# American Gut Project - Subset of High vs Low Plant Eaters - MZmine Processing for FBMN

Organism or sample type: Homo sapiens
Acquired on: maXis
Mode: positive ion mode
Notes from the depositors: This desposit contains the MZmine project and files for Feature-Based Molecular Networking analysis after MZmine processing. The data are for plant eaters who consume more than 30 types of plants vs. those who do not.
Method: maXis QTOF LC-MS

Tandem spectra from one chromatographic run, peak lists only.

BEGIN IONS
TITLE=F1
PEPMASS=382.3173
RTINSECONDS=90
89.0577 3
156.1374 51
157.1407 3
183.1498 100
184.1505 11
199.1249 4
212.0941 5
247.0656 4
248.1183 6
274.9283 5
293.2001 12
334.1554 3
335.1582 6
366.3541 4
END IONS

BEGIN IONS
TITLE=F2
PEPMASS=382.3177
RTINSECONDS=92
156.1391 29
157.1421 5
170.9626 4
176.0658 4
183.1486 100
184.1515 14
211.1234 4
230.1038 6
249.1142 4
300.1926 3
300.3565 4
317.1984 3
324.8823 4
376.2236 6
END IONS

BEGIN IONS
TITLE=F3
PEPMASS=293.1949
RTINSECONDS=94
83.0227 36
163.0261 58
189.0731 39
195.0127 34
202.1323 33
202.8918 33
204.9501 29
207.0497 28
212.0985 43
227.0995 39
249.1163 32
251.0824 41
257.1187 97
259.0132 100
END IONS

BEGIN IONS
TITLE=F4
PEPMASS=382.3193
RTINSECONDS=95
112.0475 9
145.1019 6
146.9891 6
149.0226 7
156.1396 37
174.9954 6
183.0744 7
183.1511 100
184.1312 7
184.1509 22
199.1289 9
208.0922 6
213.0380 9
331.2059 6
END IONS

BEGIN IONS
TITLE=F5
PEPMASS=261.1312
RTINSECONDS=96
123.0846 100
147.0797 76
162.9528 97
166.9879 84
217.1180 97
219.9337 87
237.0119 84
250.0616 89
255.9176 55
257.9158 68
END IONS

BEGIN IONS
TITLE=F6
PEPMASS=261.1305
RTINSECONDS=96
152.0798 5
232.9273 7
233.1291 6
233.9249 5
261.1288 100
END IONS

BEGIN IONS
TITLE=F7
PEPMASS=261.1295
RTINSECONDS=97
142.1170 5
149.0820 7
211.0270 7
229.0408 5
237.9551 13
239.0187 11
261.1313 100
END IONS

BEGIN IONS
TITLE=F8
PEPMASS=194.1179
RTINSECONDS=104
85.9641 12
87.0427 13
89.0607 10
107.0499 9
136.0478 18
177.0565 16
188.9831 13
194.1199 100
END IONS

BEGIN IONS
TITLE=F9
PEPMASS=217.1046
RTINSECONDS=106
136.0553 11
151.9433 17
174.9845 10
176.9344 9
193.0047 9
201.0361 10
217.1050 100
END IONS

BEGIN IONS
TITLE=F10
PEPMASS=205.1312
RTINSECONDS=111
84.9597 4
118.9702 4
153.9568 4
163.0099 6
178.1202 10
179.1215 7
181.9503 12
186.9582 5
205.1332 100
END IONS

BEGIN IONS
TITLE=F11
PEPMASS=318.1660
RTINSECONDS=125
89.0579 23
125.0880 17
134.9748 22
190.9527 17
192.9143 16
216.1743 14
221.1265 14
231.9466 14
267.0645 17
270.1978 15
272.8516 14
294.8599 15
295.1278 15
318.1668 100
END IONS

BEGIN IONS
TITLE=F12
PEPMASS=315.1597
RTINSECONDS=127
97.9937 14
107.9713 11
139.0513 15
163.0270 24
181.0399 24
183.0847 13
189.0425 14
207.0523 15
215.0635 14
245.0220 15
251.0811 25
266.9101 16
313.2057 13
315.1601 100
END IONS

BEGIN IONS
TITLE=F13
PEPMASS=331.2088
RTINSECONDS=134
89.0592 9
133.0824 5
144.0758 3
166.0893 4
177.1171 4
188.1136 3
199.0026 3
224.9902 3
257.2315 5
260.9753 4
285.9953 3
293.0718 3
329.1523 13
331.2094 100
END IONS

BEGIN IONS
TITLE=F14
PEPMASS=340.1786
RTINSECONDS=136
89.0598 6
124.0803 2
129.0734 2
133.0850 4
155.0676 2
176.0688 2
177.1211 2
185.0753 2
188.0965 2
221.0741 2
265.1580 2
305.1560 2
338.1772 7
340.1791 100
END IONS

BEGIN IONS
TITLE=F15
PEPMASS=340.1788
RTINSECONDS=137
89.0580 7
133.0849 3
142.0635 3
149.1306 2
164.0653 2
181.0188 3
238.8691 3
246.0188 2
273.1331 2
304.1146 2
311.8463 3
337.8002 2
338.1709 4
340.1786 100
END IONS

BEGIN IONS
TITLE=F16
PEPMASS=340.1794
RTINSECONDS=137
89.0593 10
124.0805 2
133.0893 10
143.0884 3
157.0856 3
176.0998 2
176.1246 3
221.1375 3
225.0697 3
269.0331 2
275.2675 2
285.0776 2
334.1743 3
340.1807 100
END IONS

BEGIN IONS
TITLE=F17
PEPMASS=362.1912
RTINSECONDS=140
89.0592 7
111.0406 1
124.0816 2
133.0873 6
151.0597 1
153.1354 1
166.0899 5
177.1039 2
196.0732 1
233.0705 1
327.8582 2
359.6897 2
360.1853 1
362.1920 100
END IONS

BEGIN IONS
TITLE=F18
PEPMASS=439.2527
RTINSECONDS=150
89.0597 100
107.0688 6
124.0796 10
133.0861 95
134.0907 12
142.0933 6
144.0779 42
155.1014 10
166.0916 26
177.1130 39
188.1049 8
221.1387 13
283.1688 12
437.2348 15
END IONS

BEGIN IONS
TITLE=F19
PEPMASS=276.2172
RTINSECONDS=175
85.1053 7
87.0451 100
88.0783 8
95.0879 27
139.1151 6
170.1151 6
173.0759 7
202.1093 14
205.0997 6
214.2162 9
228.1985 8
230.2114 9
257.0544 6
276.2195 58
END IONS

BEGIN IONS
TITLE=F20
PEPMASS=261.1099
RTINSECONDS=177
86.0582 4
88.0758 19
89.0631 8
107.9850 3
133.0496 3
139.0733 4
186.0071 4
186.1868 10
187.1900 4
201.0506 4
205.1285 5
214.2188 11
243.1600 4
261.1109 100
END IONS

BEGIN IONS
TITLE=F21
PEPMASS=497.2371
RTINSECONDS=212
93.0694 2
119.0867 6
133.0999 3
175.1470 5
235.1731 3
315.1967 3
377.1992 2
435.2370 11
436.2452 3
437.2161 12
438.2214 5
448.1488 3
495.2559 65
497.2375 100
END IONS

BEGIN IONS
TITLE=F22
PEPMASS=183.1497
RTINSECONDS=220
84.9395 12
153.0676 14
156.1385 100
157.1420 11
159.9706 9
183.1472 53
END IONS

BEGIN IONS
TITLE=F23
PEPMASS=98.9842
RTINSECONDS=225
97.0127 12
98.9859 100
END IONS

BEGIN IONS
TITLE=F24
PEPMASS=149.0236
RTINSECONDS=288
121.0288 38
121.0699 2
149.0231 100
END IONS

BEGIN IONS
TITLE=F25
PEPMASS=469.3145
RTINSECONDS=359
81.0701 3
110.0587 1
125.1336 1
128.9327 2
135.1151 2
159.1136 1
179.1801 2
191.1815 2
207.2200 1
231.0835 2
289.2867 1
311.2591 1
467.2568 3
469.3140 100
END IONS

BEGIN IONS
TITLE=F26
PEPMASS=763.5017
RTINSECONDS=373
117.0912 2
133.0873 4
143.0853 2
275.1046 2
311.2973 5
312.2982 2
523.3806 3
583.4254 2
643.4221 3
703.4801 2
705.4977 3
761.5052 100
761.6848 2
763.5023 72
END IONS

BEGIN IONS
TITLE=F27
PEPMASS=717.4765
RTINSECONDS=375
209.1640 1
283.2647 3
284.2678 1
311.2896 1
312.2972 2
313.3055 1
349.1812 1
407.1926 2
433.2088 1
451.2108 1
659.4708 6
660.4693 1
714.5294 1
717.4767 100
END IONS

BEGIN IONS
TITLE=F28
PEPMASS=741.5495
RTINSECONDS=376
89.0592 6
128.0632 2
133.0858 3
177.1114 4
221.1401 3
311.2951 100
312.2992 23
355.3234 1
369.2950 2
415.2496 1
443.3771 1
681.5140 10
682.5145 4
683.5243 2
END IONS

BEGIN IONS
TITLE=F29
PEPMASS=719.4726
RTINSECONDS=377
89.0665 1
117.0899 3
131.0862 2
133.1001 1
177.1141 3
275.1033 1
276.1231 1
285.2686 1
311.2961 3
557.3901 1
659.4698 1
715.4605 2
717.4783 76
719.4724 100
END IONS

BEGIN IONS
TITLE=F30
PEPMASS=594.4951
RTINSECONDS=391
87.0471 2
89.0597 2
133.0861 2
177.0581 1
177.1080 3
283.1736 2
311.2948 100
311.7129 1
312.3004 23
313.3061 2
549.4380 8
550.4495 1
591.4081 2
594.4943 60
END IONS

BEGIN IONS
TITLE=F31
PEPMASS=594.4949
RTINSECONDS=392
89.0599 9
93.0717 3
133.0804 2
151.1481 2
175.0968 2
221.1387 3
311.2946 100
312.2951 21
548.7268 2
549.4290 7
550.4329 7
591.4009 4
592.4000 3
594.4943 79
END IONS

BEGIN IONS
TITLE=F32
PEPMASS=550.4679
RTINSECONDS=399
85.1026 6
109.1003 3
114.0204 4
133.0890 9
135.1176 5
151.0385 7
219.2128 4
270.1082 4
309.3857 4
311.2947 100
312.2995 28
505.4071 11
507.4299 5
550.4700 33
END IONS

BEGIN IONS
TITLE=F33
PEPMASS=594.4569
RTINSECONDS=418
87.0427 2
97.1018 2
117.0894 2
133.0837 2
156.0979 2
205.1058 3
233.1739 2
275.1990 1
311.2935 100
312.2999 18
313.3013 4
549.4303 1
591.3812 2
594.4576 12
END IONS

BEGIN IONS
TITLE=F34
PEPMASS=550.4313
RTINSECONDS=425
151.1218 4
179.1204 2
197.1326 1
225.1215 4
243.1340 1
265.2783 1
271.1189 2
311.2273 1
311.2965 100
312.2980 14
313.2970 2
337.2450 3
497.2507 1
550.4286 4
END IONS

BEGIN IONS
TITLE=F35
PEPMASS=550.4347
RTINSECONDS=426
81.0678 5
87.0433 10
95.0880 9
143.0911 4
151.1244 6
199.1244 3
225.1264 13
239.1646 4
243.1279 5
311.2950 100
312.2981 20
337.2467 6
505.4210 4
550.4314 8
END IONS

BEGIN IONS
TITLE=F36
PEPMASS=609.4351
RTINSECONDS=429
81.0662 3
276.1647 12
280.1496 4
309.2805 3
311.2988 12
322.1667 23
371.3489 3
429.4005 5
434.2903 7
546.4146 5
547.4052 9
606.4391 30
607.4193 40
609.4346 100
END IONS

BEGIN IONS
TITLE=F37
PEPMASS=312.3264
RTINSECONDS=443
86.0573 5
88.0764 7
116.1080 4
130.1213 4
131.0859 4
145.1057 3
155.1051 4
157.1018 3
159.1167 6
201.1559 4
228.2374 3
242.2442 4
271.2873 4
312.3229 100
END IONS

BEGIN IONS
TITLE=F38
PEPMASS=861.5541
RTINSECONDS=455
149.0597 31
163.1121 100
164.1153 14
205.1245 12
219.1762 33
415.1750 50
416.1791 13
471.2371 57
527.2983 52
528.3030 15
581.2366 24
619.2875 12
637.3024 22
731.4171 17
END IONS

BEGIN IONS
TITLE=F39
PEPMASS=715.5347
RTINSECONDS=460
98.9839 6
115.0784 6
117.0909 13
135.1033 4
175.1319 5
199.1435 5
369.3680 7
415.3061 4
694.5775 13
695.5933 6
700.6557 4
713.4413 4
713.5187 12
715.5301 100
END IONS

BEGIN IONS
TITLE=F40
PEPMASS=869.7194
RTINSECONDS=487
98.9844 100
116.9956 11
267.1720 18
268.1782 2
285.1832 2
435.3620 23
436.3623 5
437.3649 1
END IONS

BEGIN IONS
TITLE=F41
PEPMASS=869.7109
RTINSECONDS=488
98.9840 100
116.9946 9
267.1726 26
268.1732 3
285.1817 1
435.3600 26
436.3651 6
437.3725 1
END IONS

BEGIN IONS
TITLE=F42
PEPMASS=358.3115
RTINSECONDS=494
159.1197 11
173.1345 6
174.0879 7
188.1545 8
193.1223 7
211.1480 7
215.1436 7
242.1510 6
256.1697 8
260.8701 6
326.2455 10
342.2804 50
343.2814 7
358.3119 100
END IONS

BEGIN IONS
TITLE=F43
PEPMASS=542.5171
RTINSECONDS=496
223.2042 6
240.2687 9
252.2669 14
254.2512 6
270.2801 30
271.2850 8
272.2560 10
288.2957 9
506.5026 14
524.5064 100
525.5154 34
526.5168 6
540.5213 7
542.5183 17
END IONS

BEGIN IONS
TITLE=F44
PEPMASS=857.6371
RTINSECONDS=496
175.1364 2
199.1755 2
227.2027 8
228.1989 4
255.2337 6
256.2364 3
283.2667 8
284.2691 4
421.3244 2
423.3662 3
853.6790 5
854.6030 2
855.6761 2
857.6343 100
END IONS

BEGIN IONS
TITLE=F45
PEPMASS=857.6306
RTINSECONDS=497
95.0840 2
175.1328 1
199.1671 2
227.1997 9
228.2052 2
255.2355 5
256.2414 2
283.2681 3
311.2940 3
312.3023 2
423.3700 2
853.6823 5
854.6960 3
857.6342 100
END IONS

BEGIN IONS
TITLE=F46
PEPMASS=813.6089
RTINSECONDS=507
184.0736 2
199.1669 4
200.1729 4
227.2023 3
284.2726 3
309.2737 3
311.2952 18
312.2915 5
323.2751 2
511.5245 4
809.6271 5
809.6526 6
810.6533 3
813.6069 100
END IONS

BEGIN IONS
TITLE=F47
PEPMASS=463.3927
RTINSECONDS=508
81.0684 3
98.9846 100
100.9890 3
116.9951 19
141.0714 2
147.0273 2
163.0603 3
189.1664 2
199.1374 2
233.2358 2
311.2978 5
314.3007 2
461.3853 11
463.3877 5
END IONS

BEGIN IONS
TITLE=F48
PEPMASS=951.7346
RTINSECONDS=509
95.0856 2
133.0866 2
227.2004 10
255.2328 100
256.2357 16
257.2384 2
283.2636 97
284.2665 16
285.2679 2
311.2931 8
312.2977 2
327.2852 2
387.3126 2
415.3430 3
END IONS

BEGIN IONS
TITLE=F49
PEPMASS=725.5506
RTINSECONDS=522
217.1435 1
228.2002 1
283.2663 1
284.2726 1
311.2961 4
312.2989 3
335.2754 1
392.2923 1
632.4378 1
679.4702 1
706.8880 1
722.5483 3
723.5526 1
725.5539 100
END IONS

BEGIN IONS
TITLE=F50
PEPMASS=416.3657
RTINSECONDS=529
122.0713 4
123.0797 8
135.0800 4
150.0655 10
151.0759 100
152.0807 8
163.0748 3
176.0869 4
177.0924 8
191.1058 14
192.1112 7
205.1225 4
414.3799 2
416.3661 79
END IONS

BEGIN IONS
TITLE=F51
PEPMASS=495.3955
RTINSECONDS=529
80.9802 2
95.0861 2
98.9840 100
116.9948 19
137.1298 2
153.0521 2
169.1045 2
229.1015 2
258.2452 2
267.1728 11
309.2280 3
435.3606 2
452.3871 2
493.3456 2
END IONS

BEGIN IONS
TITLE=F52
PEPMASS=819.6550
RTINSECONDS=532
227.2002 8
228.2029 1
255.2320 100
256.2360 20
257.2385 2
283.2637 97
284.2665 18
285.2714 1
311.2946 11
312.2966 2
END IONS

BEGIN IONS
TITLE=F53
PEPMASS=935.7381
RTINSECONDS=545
255.2323 12
256.2352 2
283.2635 100
284.2680 19
285.2691 1
311.2939 9
312.2970 3
327.2908 1
END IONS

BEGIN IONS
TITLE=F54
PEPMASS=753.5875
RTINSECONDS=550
255.2305 1
256.2356 1
283.2634 1
284.2651 1
749.6392 1
750.6290 1
753.5864 100
END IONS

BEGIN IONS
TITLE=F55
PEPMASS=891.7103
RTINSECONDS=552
255.2313 11
256.2355 3
283.2097 1
283.2631 100
284.2667 19
285.2681 2
311.2940 14
312.2964 3
327.2924 1
415.3446 1
END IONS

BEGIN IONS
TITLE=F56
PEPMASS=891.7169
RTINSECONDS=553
255.2334 13
256.2352 3
283.2643 100
284.2682 19
285.2715 2
311.2965 12
312.2982 3
327.2906 2
END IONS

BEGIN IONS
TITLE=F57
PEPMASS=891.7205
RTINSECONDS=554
255.2341 13
256.2364 3
283.2652 100
284.2688 19
285.2719 2
311.2973 15
312.3000 2
327.2904 1
END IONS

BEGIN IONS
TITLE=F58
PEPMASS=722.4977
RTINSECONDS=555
251.0485 16
327.0802 36
383.1438 21
439.2077 53
440.2096 20
495.2694 91
496.2735 30
551.3333 21
607.3932 37
608.4042 9
663.4599 100
664.4615 50
665.4650 7
685.4374 10
END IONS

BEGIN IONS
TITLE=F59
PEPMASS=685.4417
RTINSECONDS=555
150.1386 2
183.2052 2
252.1502 2
265.2555 2
311.2986 5
384.1662 2
386.3925 2
608.4534 3
664.4605 2
665.4662 6
667.4756 3
674.7942 2
681.5833 2
685.4426 100
END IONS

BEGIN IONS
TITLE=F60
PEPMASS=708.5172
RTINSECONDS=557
252.0492 13
327.0812 39
383.1391 32
384.1491 12
439.2034 41
495.2693 71
496.2677 33
551.3299 21
607.3854 39
663.4530 100
663.8273 11
664.4637 56
665.4616 15
708.5184 32
END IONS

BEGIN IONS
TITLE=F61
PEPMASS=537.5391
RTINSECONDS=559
98.9857 2
133.0864 2
147.0679 2
153.0730 2
244.7482 2
271.2827 4
280.2295 2
281.2962 32
282.2819 100
283.2849 27
299.3086 47
300.3090 6
301.3076 2
537.5416 52
END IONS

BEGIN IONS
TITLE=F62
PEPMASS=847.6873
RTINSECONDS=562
255.2340 16
256.2347 5
283.2075 1
283.2652 100
284.2692 17
285.2701 2
311.2964 14
312.3012 2
END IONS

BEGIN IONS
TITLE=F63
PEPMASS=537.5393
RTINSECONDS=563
123.1221 2
253.2737 2
254.2522 3
266.2852 2
281.2971 38
282.2816 100
283.2849 18
284.2906 2
299.3067 57
300.3116 12
327.3493 2
444.3630 1
456.3870 1
537.5397 55
END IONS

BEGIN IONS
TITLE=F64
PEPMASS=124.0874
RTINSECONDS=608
123.0907 13
124.0875 100
END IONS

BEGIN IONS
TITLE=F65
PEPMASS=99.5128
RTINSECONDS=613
87.0022 13
88.0059 31
96.0096 21
97.0108 100
98.0071 9
END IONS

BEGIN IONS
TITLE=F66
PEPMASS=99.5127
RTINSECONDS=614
87.0047 21
88.0053 56
90.9464 5
96.0095 82
97.0105 100
98.0071 39
END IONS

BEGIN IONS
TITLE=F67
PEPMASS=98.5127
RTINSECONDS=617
78.9955 4
86.0065 5
87.0040 100
88.0028 8
90.9484 5
96.0094 67
97.0100 7
END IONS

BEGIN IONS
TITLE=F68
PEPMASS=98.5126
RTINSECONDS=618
86.0089 9
87.0054 76
95.0115 19
96.0100 100
97.0092 27
END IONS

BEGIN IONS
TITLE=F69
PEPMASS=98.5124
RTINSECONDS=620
86.0039 4
87.0055 29
95.0232 12
96.0094 100
97.0122 16
END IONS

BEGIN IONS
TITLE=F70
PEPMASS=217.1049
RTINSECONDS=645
103.9593 14
133.9734 18
146.9660 9
151.9726 8
153.9364 9
160.0255 15
161.9324 17
168.9930 15
169.9579 12
175.9772 18
192.9868 13
195.9662 11
198.1816 28
217.1045 100
END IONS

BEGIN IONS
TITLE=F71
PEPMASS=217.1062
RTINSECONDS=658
117.9711 14
129.9711 9
133.9273 12
140.9868 10
148.9887 7
149.9615 10
157.9632 9
194.9945 6
198.9558 11
215.0889 12
217.1038 100
END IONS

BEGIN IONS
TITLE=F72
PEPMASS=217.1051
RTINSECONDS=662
87.0438 11
131.9500 11
171.9803 18
193.0040 12
215.1568 3
217.1060 100
END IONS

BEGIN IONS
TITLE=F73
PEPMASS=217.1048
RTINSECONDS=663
89.9437 12
100.0451 6
111.0464 7
128.9507 7
131.9743 7
146.9626 15
151.9346 18
153.0023 9
154.9946 7
159.9891 9
179.8800 6
197.9408 9
200.8490 8
217.1053 100
END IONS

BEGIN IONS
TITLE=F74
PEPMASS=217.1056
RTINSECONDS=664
127.9827 7
133.9250 6
150.9874 9
151.9748 7
177.9749 7
178.9839 7
187.9261 7
205.9736 3
217.1043 100
END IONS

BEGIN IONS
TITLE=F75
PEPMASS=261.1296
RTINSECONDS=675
160.9465 9
198.1891 11
211.9002 9
217.8484 7
231.9232 9
236.8792 6
237.9108 8
261.1321 100
END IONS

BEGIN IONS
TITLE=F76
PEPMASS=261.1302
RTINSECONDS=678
135.1150 4
160.0838 7
161.0406 9
187.0273 10
195.9749 10
203.9977 8
225.9506 9
232.0138 7
259.1128 7
259.2415 6
261.1286 100
END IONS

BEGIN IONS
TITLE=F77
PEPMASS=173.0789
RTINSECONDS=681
90.9059 10
107.9517 7
126.9699 5
128.9849 8
131.9324 21
131.9569 15
149.9418 48
150.0138 9
167.9538 31
173.0805 100
END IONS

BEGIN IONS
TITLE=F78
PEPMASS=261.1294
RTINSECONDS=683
149.9387 7
229.1451 11
236.8723 7
236.8920 8
261.1327 100
END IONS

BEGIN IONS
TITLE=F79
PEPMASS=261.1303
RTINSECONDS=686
95.0870 7
111.0438 4
129.0981 6
138.0657 9
141.9523 6
162.0734 4
215.9936 7
237.8788 7
243.0723 7
249.8973 5
257.3143 4
259.1210 23
261.1287 100
END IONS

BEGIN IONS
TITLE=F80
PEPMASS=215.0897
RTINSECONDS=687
83.0835 12
90.9016 7
149.9390 34
155.1124 13
169.9333 7
172.9480 6
174.9680 12
183.1685 6
215.0912 100
END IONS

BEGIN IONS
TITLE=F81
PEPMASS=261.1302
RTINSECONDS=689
143.0785 12
161.1194 6
189.1296 9
198.1900 18
223.1691 9
226.8918 8
230.1491 13
239.9428 6
253.8779 10
259.1264 18
261.1317 100
END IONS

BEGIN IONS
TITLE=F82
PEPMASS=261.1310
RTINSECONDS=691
136.0895 7
163.0922 6
203.1809 9
239.8888 7
244.0388 6
244.1698 7
259.1151 11
261.1281 100
END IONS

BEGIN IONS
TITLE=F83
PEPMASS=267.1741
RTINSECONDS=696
83.0852 9
98.9834 100
99.1143 11
150.1308 7
212.0708 11
248.1342 5
END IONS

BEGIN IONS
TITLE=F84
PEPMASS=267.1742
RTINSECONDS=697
98.9828 100
137.0608 10
145.9096 5
177.1172 11
233.0761 10
END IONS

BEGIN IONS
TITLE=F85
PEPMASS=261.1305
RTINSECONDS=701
107.0836 12
138.0954 16
149.0674 4
175.0598 16
243.1640 16
259.1150 22
261.1292 100
END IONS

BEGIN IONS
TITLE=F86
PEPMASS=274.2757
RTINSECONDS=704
88.0756 9
250.2445 4
255.2532 5
256.2632 11
257.1247 4
274.2722 100
END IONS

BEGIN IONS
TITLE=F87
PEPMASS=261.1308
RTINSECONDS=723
99.0791 5
179.1035 18
240.1933 7
259.1185 11
259.2099 14
261.1323 100
END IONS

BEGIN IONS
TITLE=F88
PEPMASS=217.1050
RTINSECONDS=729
95.0897 10
150.1774 14
157.1200 13
198.1847 17
217.1055 100
END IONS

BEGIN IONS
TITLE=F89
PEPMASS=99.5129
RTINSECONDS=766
87.0044 100
89.0018 9
89.9403 12
90.9467 11
96.0101 97
97.0090 43
END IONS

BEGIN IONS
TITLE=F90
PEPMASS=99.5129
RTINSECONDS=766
74.9397 7
87.0046 80
96.0088 49
96.1062 4
96.9411 9
97.0096 100
END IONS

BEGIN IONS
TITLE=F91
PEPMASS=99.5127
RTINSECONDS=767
88.0070 39
88.5073 17
95.5250 16
96.0113 67
97.0089 100
97.5100 27
END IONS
